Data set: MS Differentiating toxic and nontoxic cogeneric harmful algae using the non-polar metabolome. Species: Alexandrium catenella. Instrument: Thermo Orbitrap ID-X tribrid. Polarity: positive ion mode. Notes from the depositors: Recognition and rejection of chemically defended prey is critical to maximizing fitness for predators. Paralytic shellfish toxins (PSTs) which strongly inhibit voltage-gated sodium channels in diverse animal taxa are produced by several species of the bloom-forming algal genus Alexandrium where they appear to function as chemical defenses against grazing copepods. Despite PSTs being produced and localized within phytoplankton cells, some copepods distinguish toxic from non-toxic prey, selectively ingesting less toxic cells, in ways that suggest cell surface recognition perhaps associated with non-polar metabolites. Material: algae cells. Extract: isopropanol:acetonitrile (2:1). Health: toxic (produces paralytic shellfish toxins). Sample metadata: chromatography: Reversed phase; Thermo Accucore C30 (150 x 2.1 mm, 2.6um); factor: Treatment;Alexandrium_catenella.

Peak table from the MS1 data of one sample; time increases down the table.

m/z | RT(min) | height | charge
636.417 | 0.77 | 5.1e5 | -
363.199 | 0.78 | 3.1e6 | 1
379.173 | 0.78 | 3.0e6 | 1
453.845 | 0.78 | 3.0e6 | -
407.225 | 0.78 | 2.8e6 | 1
319.173 | 0.78 | 2.5e6 | -
351.066 | 0.78 | 2.3e6 | 1
842.532 | 0.78 | 1.9e6 | 1
332.129 | 0.78 | 1.8e6 | 1
555.278 | 0.78 | 1.6e6 | -
328.233 | 0.78 | 1.5e6 | 1
386.257 | 0.78 | 1.4e6 | 2
599.304 | 0.78 | 1.3e6 | -
539.304 | 0.78 | 1.3e6 | -
886.558 | 0.78 | 1.1e6 | -
430.283 | 0.78 | 1.0e6 | 2
321.137 | 0.78 | 9.7e5 | -
279.170 | 0.78 | 9.2e5 | -
364.243 | 0.78 | 7.9e5 | -
475.325 | 0.78 | 7.8e5 | -
687.356 | 0.78 | 5.0e5 | -
930.584 | 0.78 | 4.9e5 | -
385.243 | 0.79 | 4.6e6 | 1
798.506 | 0.79 | 4.1e6 | 1
423.199 | 0.79 | 3.7e6 | 1
467.225 | 0.79 | 2.6e6 | -
430.301 | 0.79 | 2.4e6 | 1
511.252 | 0.79 | 2.2e6 | 1
408.270 | 0.79 | 1.7e6 | -
696.538 | 0.79 | 1.5e6 | 1
171.044 | 0.79 | 1.5e6 | -
474.327 | 0.79 | 1.3e6 | 1
429.269 | 0.79 | 1.3e6 | -
518.354 | 0.79 | 1.1e6 | -
905.680 | 0.79 | 1.0e6 | 1
452.296 | 0.79 | 1.0e6 | 2
335.147 | 0.79 | 8.4e5 | -
340.259 | 0.79 | 8.0e5 | -
643.330 | 0.79 | 7.6e5 | -
606.406 | 0.79 | 7.4e5 | -
1170.569 | 0.79 | 6.7e5 | 1
258.097 | 0.79 | 6.6e5 | -
169.111 | 0.79 | 5.2e5 | -
205.066 | 0.79 | 4.8e5 | -
386.275 | 0.80 | 4.5e6 | 1
724.570 | 0.80 | 2.9e6 | 1
342.249 | 0.80 | 2.7e6 | 1
216.123 | 0.80 | 2.4e6 | 1
253.165 | 0.80 | 1.6e6 | -
153.034 | 0.80 | 1.6e6 | 1
227.175 | 0.80 | 1.5e6 | -
498.401 | 0.80 | 9.9e5 | 1
270.191 | 0.80 | 8.7e5 | -
173.449 | 0.80 | 8.6e5 | -
242.139 | 0.80 | 7.2e5 | -
562.380 | 0.80 | 7.2e5 | -
473.295 | 0.80 | 6.1e5 | -
815.498 | 0.80 | 5.2e5 | -
298.222 | 0.80 | 5.2e5 | -
173.448 | 0.81 | 5.9e5 | -
256.082 | 0.81 | 5.0e5 | -
388.197 | 0.84 | 1.1e6 | 1
170.066 | 0.84 | 6.3e5 | -
323.233 | 0.84 | 5.4e5 | -
302.196 | 0.84 | 5.4e5 | -
239.103 | 0.85 | 2.4e6 | 1
256.129 | 0.85 | 9.0e5 | 1
251.185 | 0.85 | 8.9e5 | -
346.222 | 0.85 | 5.2e5 | -
404.264 | 0.85 | 4.8e5 | 1
284.161 | 0.85 | 3.4e6 | 1
207.076 | 0.85 | 2.0e6 | 1
344.207 | 0.85 | 1.1e6 | 1
326.207 | 0.85 | 6.3e5 | 1
175.050 | 0.85 | 5.6e5 | -
372.202 | 0.85 | 4.8e5 | -
432.224 | 0.86 | 3.3e6 | 1
387.166 | 0.86 | 2.9e6 | 1
474.271 | 0.86 | 9.2e5 | 1
488.287 | 0.86 | 7.6e5 | 1
239.128 | 0.86 | 6.7e5 | -
309.227 | 0.87 | 2.3e6 | 1
354.285 | 0.87 | 6.2e5 | -
580.288 | 0.88 | 4.9e5 | 1
336.228 | 0.89 | 6.3e5 | 1
347.149 | 0.89 | 6.0e5 | 1
171.149 | 0.90 | 2.7e6 | 1
351.180 | 0.90 | 7.1e5 | 1
384.296 | 0.91 | 1.6e6 | 1
367.269 | 0.91 | 1.2e6 | 1
389.251 | 0.91 | 4.7e5 | -
396.238 | 0.92 | 5.1e5 | 1
432.259 | 0.93 | 5.8e5 | 1
528.374 | 0.94 | 8.3e5 | 2
550.387 | 0.94 | 6.5e5 | 2
906.636 | 0.95 | 1.9e6 | 1
950.662 | 0.95 | 1.2e6 | 1
506.361 | 0.95 | 1.1e6 | 2
484.348 | 0.95 | 1.0e6 | 2
994.688 | 0.95 | 6.4e5 | 1
451.165 | 0.95 | 5.1e5 | 1
396.296 | 0.95 | 4.9e5 | 1
774.558 | 0.96 | 3.3e6 | 1
818.584 | 0.96 | 3.2e6 | 1
862.610 | 0.96 | 2.9e6 | 1
730.531 | 0.96 | 2.6e6 | 1
368.264 | 0.96 | 1.0e6 | 1
642.479 | 0.96 | 9.2e5 | 1
442.337 | 0.96 | 8.9e5 | 1
462.335 | 0.96 | 7.7e5 | 2
598.453 | 0.96 | 5.7e5 | 1
351.238 | 0.96 | 5.1e5 | 1
440.322 | 0.96 | 4.9e5 | 2
686.505 | 0.97 | 1.8e6 | 1
619.479 | 0.97 | 7.2e5 | 1
588.374 | 0.98 | 1.9e6 | 1
283.154 | 0.98 | 5.1e5 | -
328.212 | 0.98 | 4.8e5 | 1
343.188 | 1.01 | 9.4e5 | 1
552.353 | 1.01 | 7.8e5 | 1
524.322 | 1.01 | 6.7e5 | 1
326.952 | 1.01 | 5.6e5 | -
199.181 | 1.02 | 1.2e6 | 1
426.306 | 1.02 | 1.0e6 | 1
309.087 | 1.03 | 8.5e5 | 1
386.171 | 1.03 | 8.1e5 | 1
177.055 | 1.05 | 7.1e5 | 1
394.283 | 1.07 | 5.8e5 | 1
464.362 | 1.07 | 5.5e5 | -
838.617 | 1.08 | 2.7e6 | 1
768.539 | 1.08 | 2.5e6 | 1
852.632 | 1.08 | 2.3e6 | 1
449.349 | 1.08 | 1.8e6 | -
796.570 | 1.08 | 1.3e6 | 1
491.396 | 1.08 | 7.8e5 | 1
1213.869 | 1.08 | 5.0e5 | 1
269.295 | 1.09 | 1.5e6 | 1
225.196 | 1.09 | 7.2e5 | 1
682.395 | 1.10 | 7.9e5 | 1
710.426 | 1.10 | 6.3e5 | 1
514.358 | 1.12 | 6.3e5 | 1
470.332 | 1.12 | 5.0e5 | 1
502.316 | 1.14 | 4.4e6 | 1
503.312 | 1.14 | 1.6e6 | 1
516.332 | 1.14 | 1.5e6 | 1
459.249 | 1.14 | 1.1e6 | -
702.494 | 1.14 | 8.2e5 | 1
488.301 | 1.14 | 7.3e5 | 1
437.193 | 1.15 | 1.3e6 | 1
442.259 | 1.15 | 8.8e5 | 1
486.266 | 1.15 | 6.9e5 | 1
397.201 | 1.15 | 6.9e5 | 1
244.264 | 1.17 | 5.6e5 | 1
623.111 | 1.17 | 4.8e5 | 1
354.984 | 1.18 | 1.2e6 | 1
662.463 | 1.18 | 8.0e5 | 1
432.251 | 1.19 | 2.8e6 | 1
387.193 | 1.19 | 1.7e6 | 1
474.298 | 1.19 | 6.3e5 | 1
488.314 | 1.19 | 5.7e5 | 1
639.387 | 1.19 | 5.6e5 | 1
802.589 | 1.20 | 8.0e5 | 1
337.105 | 1.20 | 3.4e6 | 1
315.123 | 1.20 | 1.3e6 | 1
846.615 | 1.20 | 7.4e5 | 1
890.641 | 1.20 | 6.8e5 | 1
758.563 | 1.20 | 6.2e5 | 1
332.149 | 1.20 | 5.9e5 | 1
934.667 | 1.20 | 5.1e5 | 1
714.536 | 1.20 | 5.1e5 | 1
578.369 | 1.20 | 4.9e5 | 1
332.316 | 1.20 | 4.9e5 | 1
695.325 | 1.23 | 1.3e6 | 1
718.401 | 1.23 | 5.6e5 | 1
958.552 | 1.23 | 5.6e5 | 1
508.327 | 1.25 | 3.6e6 | 1
244.264 | 1.25 | 5.9e5 | -
724.442 | 1.26 | 1.6e6 | 1
437.193 | 1.26 | 1.1e6 | 1
416.215 | 1.26 | 9.1e5 | 1
696.411 | 1.26 | 7.6e5 | 1
271.144 | 1.27 | 6.5e5 | 1
372.274 | 1.30 | 4.8e5 | 1
460.327 | 1.31 | 4.8e5 | 1
697.341 | 1.33 | 2.0e6 | 1
360.311 | 1.33 | 1.3e6 | 1
304.285 | 1.33 | 7.4e5 | 1
720.417 | 1.33 | 7.0e5 | 1
552.411 | 1.33 | 5.4e5 | 1
304.300 | 1.33 | 2.2e6 | 1
420.332 | 1.33 | 2.0e6 | 1
376.306 | 1.33 | 1.7e6 | 1
448.363 | 1.33 | 1.7e6 | 1
464.358 | 1.33 | 9.7e5 | 1
958.552 | 1.33 | 8.5e5 | 1
510.343 | 1.33 | 7.4e5 | 1
508.384 | 1.33 | 6.5e5 | 1
404.337 | 1.34 | 3.6e6 | 1
354.984 | 1.36 | 4.8e5 | -
492.353 | 1.41 | 3.9e6 | 1
